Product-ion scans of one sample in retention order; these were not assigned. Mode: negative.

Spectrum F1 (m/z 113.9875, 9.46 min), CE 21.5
{"data": {"62.0790": 3,"68.9942": 100,"69.9976": 81,"71.0579": 6,"71.0622": 9,"97.9296": 15,"113.9877": 19}}

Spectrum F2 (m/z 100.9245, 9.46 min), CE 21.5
{"data": {"56.0804": 2,"100.9245": 100}}

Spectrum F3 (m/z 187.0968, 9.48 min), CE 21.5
{"data": {"95.9691": 5,"96.0433": 5,"100.0673": 5,"125.0958": 44,"142.8964": 8,"158.8918": 10,"159.8929": 10,"187.0967": 100}}

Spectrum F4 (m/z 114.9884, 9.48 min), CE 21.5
{"data": {"68.9941": 32,"71.0658": 11,"71.0699": 9,"74.0195": 3,"97.9298": 11,"99.9243": 100,"114.9886": 4}}

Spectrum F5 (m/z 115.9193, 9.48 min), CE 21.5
{"data": {"99.9244": 10,"115.9193": 100}}

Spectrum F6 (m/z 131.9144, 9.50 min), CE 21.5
{"data": {"71.0665": 7,"71.0704": 4,"99.9242": 10,"100.9322": 6,"115.9193": 100}}

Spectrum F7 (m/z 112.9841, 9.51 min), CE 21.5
{"data": {"68.9942": 100,"112.9842": 11}}

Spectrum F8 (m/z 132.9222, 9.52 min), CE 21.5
{"data": {"100.9322": 6,"115.9193": 100,"116.9195": 5,"132.9222": 19}}

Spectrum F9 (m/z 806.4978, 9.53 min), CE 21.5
{"data": {"60.0841": 2,"71.0663": 12,"71.0701": 6,"87.0543": 3,"133.0981": 3,"165.0390": 3,"277.2174": 100,"277.2487": 4,"351.1578": 3,"546.2848": 4,"604.3670": 7,"760.4599": 4,"800.7901": 3,"806.4976": 64}}

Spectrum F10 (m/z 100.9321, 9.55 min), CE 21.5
{"data": {"97.2662": 3,"100.9321": 100}}

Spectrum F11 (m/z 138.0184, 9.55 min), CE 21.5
{"data": {"53.0817": 6,"71.0673": 22,"71.0705": 6,"108.0199": 8,"138.0183": 100}}

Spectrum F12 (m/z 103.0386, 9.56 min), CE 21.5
{"data": {"57.0330": 100,"92.8736": 15,"100.9244": 45,"103.0386": 49}}

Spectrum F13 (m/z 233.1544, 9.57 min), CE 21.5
{"data": {"70.0598": 4,"70.0641": 13,"74.0682": 2,"89.9020": 2,"188.9409": 4,"233.1542": 100}}

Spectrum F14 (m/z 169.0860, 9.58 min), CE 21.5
{"data": {"70.2012": 24,"70.2056": 32,"100.3332": 6,"119.6714": 6,"125.0597": 7,"125.0958": 100,"169.0859": 48}}

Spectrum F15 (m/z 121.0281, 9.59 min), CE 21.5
{"data": {"68.8457": 100,"69.6763": 3,"78.2244": 4,"90.0085": 3,"97.2660": 9,"121.0281": 100}}

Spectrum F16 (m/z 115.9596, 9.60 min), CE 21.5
{"data": {"71.0649": 6,"71.0688": 4,"99.9243": 100}}

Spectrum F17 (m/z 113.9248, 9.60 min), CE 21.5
{"data": {"57.0331": 2,"68.9245": 23,"68.9287": 16,"68.9942": 48,"69.9976": 41,"97.9298": 13,"113.9248": 100}}

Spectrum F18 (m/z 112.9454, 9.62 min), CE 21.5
{"data": {"68.9942": 100}}

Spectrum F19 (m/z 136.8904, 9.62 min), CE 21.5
{"data": {"93.0330": 14,"93.0445": 4,"136.8905": 100}}

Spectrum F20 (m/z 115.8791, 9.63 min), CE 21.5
{"data": {"71.0659": 10,"71.0695": 6,"99.9243": 100}}

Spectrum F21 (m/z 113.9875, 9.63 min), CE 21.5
{"data": {"59.0091": 4,"60.9053": 3,"68.9942": 100,"69.9976": 90,"71.0582": 14,"71.0625": 6,"97.9299": 21,"113.9876": 18}}

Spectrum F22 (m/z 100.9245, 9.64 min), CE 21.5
{"data": {"99.9243": 37,"100.8980": 1,"100.9245": 38,"100.9321": 100}}

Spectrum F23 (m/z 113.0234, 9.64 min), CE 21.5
{"data": {"68.8596": 3,"68.9942": 100}}

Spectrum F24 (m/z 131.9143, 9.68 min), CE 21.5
{"data": {"99.9242": 11,"100.9321": 5,"115.9193": 100}}

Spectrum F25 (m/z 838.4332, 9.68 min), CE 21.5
{"data": {"63.9531": 2,"71.0611": 3,"71.0666": 9,"71.0701": 4,"111.8430": 2,"218.9050": 2,"402.2414": 3,"468.1585": 5,"535.9249": 3,"763.9031": 3,"802.4011": 3,"820.4279": 21,"838.4330": 100}}

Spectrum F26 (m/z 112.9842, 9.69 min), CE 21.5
{"data": {"68.9942": 100,"112.9842": 10}}

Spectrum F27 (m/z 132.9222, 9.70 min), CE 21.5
{"data": {"100.9321": 6,"115.9193": 100,"116.9195": 4,"132.9221": 20}}

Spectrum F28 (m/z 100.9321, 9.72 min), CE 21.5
{"data": {"83.9295": 1,"100.9321": 100}}

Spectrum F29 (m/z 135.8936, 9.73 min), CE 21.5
{"data": {"83.1368": 5,"97.2682": 17,"120.4697": 5,"126.4187": 5,"135.8935": 100}}

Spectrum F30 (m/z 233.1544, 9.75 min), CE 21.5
{"data": {"107.9785": 2,"144.8591": 2,"188.9404": 3,"233.1542": 100}}

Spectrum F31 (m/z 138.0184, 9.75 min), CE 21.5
{"data": {"108.0201": 12,"117.8583": 5,"138.0183": 100}}

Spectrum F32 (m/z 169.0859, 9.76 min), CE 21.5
{"data": {"53.0218": 6,"125.0958": 100,"125.1161": 5,"169.0865": 29}}

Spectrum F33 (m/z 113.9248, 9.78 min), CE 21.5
{"data": {"59.0486": 2,"68.9230": 12,"68.9272": 35,"68.9942": 62,"69.9975": 58,"97.9299": 13,"113.9248": 100}}

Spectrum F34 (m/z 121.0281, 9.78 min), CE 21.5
{"data": {"70.4951": 19,"70.8318": 3,"77.0130": 3,"104.4490": 3,"121.0281": 100}}

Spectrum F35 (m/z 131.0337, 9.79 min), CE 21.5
{"data": {"70.0426": 36,"70.0468": 17,"85.0644": 11,"87.0436": 21,"99.9242": 34,"113.9249": 100,"131.0336": 11}}

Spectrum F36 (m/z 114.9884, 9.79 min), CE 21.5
{"data": {"54.9421": 3,"68.9942": 24,"71.0643": 7,"71.0686": 7,"97.9300": 12,"99.9242": 100,"108.9043": 2,"114.9883": 3}}

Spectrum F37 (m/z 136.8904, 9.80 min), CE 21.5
{"data": {"78.0570": 3,"93.0331": 16,"93.0440": 7,"136.8904": 100}}

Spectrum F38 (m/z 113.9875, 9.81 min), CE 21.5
{"data": {"57.0331": 2,"68.9942": 100,"69.9976": 98,"71.0563": 5,"71.0603": 12,"97.9297": 18,"113.9877": 20}}

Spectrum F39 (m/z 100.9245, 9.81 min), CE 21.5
{"data": {"51.0045": 2,"83.9290": 2,"100.9245": 100}}

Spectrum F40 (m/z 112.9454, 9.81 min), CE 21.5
{"data": {"68.9942": 100}}

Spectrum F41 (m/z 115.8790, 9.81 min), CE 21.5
{"data": {"99.9242": 100,"115.8768": 6}}

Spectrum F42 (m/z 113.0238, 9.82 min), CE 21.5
{"data": {"68.9942": 100}}

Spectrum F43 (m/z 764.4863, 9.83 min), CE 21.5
{"data": {"71.0594": 5,"71.0661": 12,"71.0694": 7,"84.9449": 5,"99.0935": 3,"112.1363": 4,"168.0187": 4,"230.7326": 4,"244.8403": 4,"277.2174": 54,"279.2328": 93,"385.6690": 4,"409.0491": 4,"413.2112": 5,"502.2547": 4,"764.4863": 100}}

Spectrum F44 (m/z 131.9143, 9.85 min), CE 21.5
{"data": {"99.9242": 12,"100.9321": 6,"115.9193": 100}}

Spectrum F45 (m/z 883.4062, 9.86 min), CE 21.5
{"data": {"70.9786": 12,"71.0599": 17,"71.0660": 47,"71.0695": 23,"166.2040": 14,"196.0380": 17,"214.0480": 15,"218.2494": 12,"269.9653": 14,"270.9675": 17,"533.1950": 49,"568.6653": 15,"577.1841": 100,"791.3943": 49}}

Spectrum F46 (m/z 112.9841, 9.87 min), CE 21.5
{"data": {"68.9942": 100,"112.9842": 10}}

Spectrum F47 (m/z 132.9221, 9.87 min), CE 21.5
{"data": {"100.9321": 7,"115.9193": 100,"116.9195": 5,"132.9221": 19}}

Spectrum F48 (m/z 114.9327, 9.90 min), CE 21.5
{"data": {"54.9429": 2,"68.9942": 21,"69.8904": 3,"97.9298": 11,"99.9242": 78,"114.9327": 100}}

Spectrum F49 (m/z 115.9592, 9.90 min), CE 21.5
{"data": {"70.1757": 18,"99.9243": 100}}

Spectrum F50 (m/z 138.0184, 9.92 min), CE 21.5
{"data": {"70.0627": 34,"70.0668": 22,"108.0200": 9,"138.0183": 100}}

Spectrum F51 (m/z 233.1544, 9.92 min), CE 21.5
{"data": {"105.9258": 2,"127.9633": 2,"130.8645": 2,"188.9412": 4,"233.1543": 100}}

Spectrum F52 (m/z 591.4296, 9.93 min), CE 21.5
{"data": {"71.0591": 5,"71.0655": 18,"71.0691": 11,"257.2120": 100,"333.2107": 11,"387.0937": 4,"591.4312": 40}}

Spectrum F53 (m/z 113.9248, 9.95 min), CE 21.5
{"data": {"68.9942": 45,"69.9975": 38,"75.9996": 1,"97.9299": 11,"113.9248": 100}}

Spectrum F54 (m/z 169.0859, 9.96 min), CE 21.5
{"data": {"71.0485": 13,"99.0690": 7,"125.0595": 8,"125.0959": 100,"169.0858": 38}}

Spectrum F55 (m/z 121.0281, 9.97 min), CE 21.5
{"data": {"61.9046": 4,"63.9779": 4,"75.0084": 4,"121.0281": 100}}

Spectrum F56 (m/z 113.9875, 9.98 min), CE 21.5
{"data": {"68.0261": 2,"68.9942": 100,"69.9976": 92,"71.0891": 12,"97.9300": 26,"102.0388": 3,"113.9875": 19}}

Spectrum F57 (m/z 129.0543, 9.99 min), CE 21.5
{"data": {"71.0590": 20,"71.0651": 100,"71.0688": 46,"83.9099": 20,"85.0280": 43,"99.9245": 70}}

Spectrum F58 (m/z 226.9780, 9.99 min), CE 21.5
{"data": {"68.9943": 8,"71.0603": 6,"112.9842": 100}}

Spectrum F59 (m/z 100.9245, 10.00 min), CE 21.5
{"data": {"99.9243": 33,"100.8988": 1,"100.9245": 35,"100.9321": 100,"100.9617": 1}}

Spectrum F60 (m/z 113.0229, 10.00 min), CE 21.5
{"data": {"68.9942": 100}}

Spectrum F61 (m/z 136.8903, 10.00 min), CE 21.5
{"data": {"93.0330": 15,"93.0442": 8,"119.8355": 3,"136.8905": 100}}

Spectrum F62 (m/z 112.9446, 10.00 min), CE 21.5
{"data": {"68.9942": 100}}

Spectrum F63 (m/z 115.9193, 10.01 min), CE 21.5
{"data": {"99.9243": 11,"115.9193": 100}}

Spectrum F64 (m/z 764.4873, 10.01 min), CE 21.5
{"data": {"58.0015": 2,"84.9455": 5,"141.8755": 2,"168.0054": 2,"219.1318": 3,"277.2173": 57,"279.2328": 78,"413.2093": 3,"415.2241": 2,"484.2438": 2,"502.2596": 2,"504.2694": 3,"718.5140": 3,"764.4875": 100}}

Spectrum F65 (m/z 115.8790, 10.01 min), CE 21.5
{"data": {"99.9242": 100,"115.8787": 7}}

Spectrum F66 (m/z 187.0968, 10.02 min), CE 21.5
{"data": {"99.9240": 6,"113.9246": 10,"125.0958": 46,"142.8966": 13,"143.8974": 14,"158.8919": 17,"159.8924": 16,"160.0925": 5,"187.0968": 100}}

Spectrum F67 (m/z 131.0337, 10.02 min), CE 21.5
{"data": {"71.0607": 11,"71.0649": 13,"71.0681": 9,"87.0437": 16,"87.8956": 5,"98.9377": 7,"99.9243": 43,"113.9248": 100,"131.0334": 5}}

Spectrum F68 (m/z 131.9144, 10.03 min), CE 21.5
{"data": {"99.9244": 10,"100.9319": 6,"115.9193": 100}}

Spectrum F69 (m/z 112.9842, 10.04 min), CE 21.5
{"data": {"68.9942": 100,"112.9842": 10}}

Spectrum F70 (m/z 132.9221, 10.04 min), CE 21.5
{"data": {"100.9321": 7,"115.9193": 100,"116.9195": 5,"132.9221": 19}}

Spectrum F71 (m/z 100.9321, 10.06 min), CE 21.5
{"data": {"57.0329": 1,"71.0524": 2,"100.9321": 100}}

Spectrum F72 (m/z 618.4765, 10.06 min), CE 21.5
{"data": {"71.0610": 4,"71.0663": 8,"71.0695": 4,"101.8973": 3,"160.1781": 3,"618.4773": 100}}

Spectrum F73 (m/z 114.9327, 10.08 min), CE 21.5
{"data": {"68.9942": 17,"69.8923": 18,"97.9298": 11,"99.9243": 82,"114.9326": 100}}

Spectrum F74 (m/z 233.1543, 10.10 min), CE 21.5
{"data": {"56.8322": 2,"70.3905": 4,"70.3946": 12,"83.4307": 2,"88.7998": 2,"134.9144": 2,"153.4016": 2,"233.1542": 100}}

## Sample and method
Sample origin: Solanum lycopersicum
Acquired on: Thermo Q Exactive Plus Orbitrap
Material: roots
Method: C30 reversed phase, negative mode
Strain: Moneymaker
Extract: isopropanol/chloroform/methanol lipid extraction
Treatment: control (no waterlogging)
Sample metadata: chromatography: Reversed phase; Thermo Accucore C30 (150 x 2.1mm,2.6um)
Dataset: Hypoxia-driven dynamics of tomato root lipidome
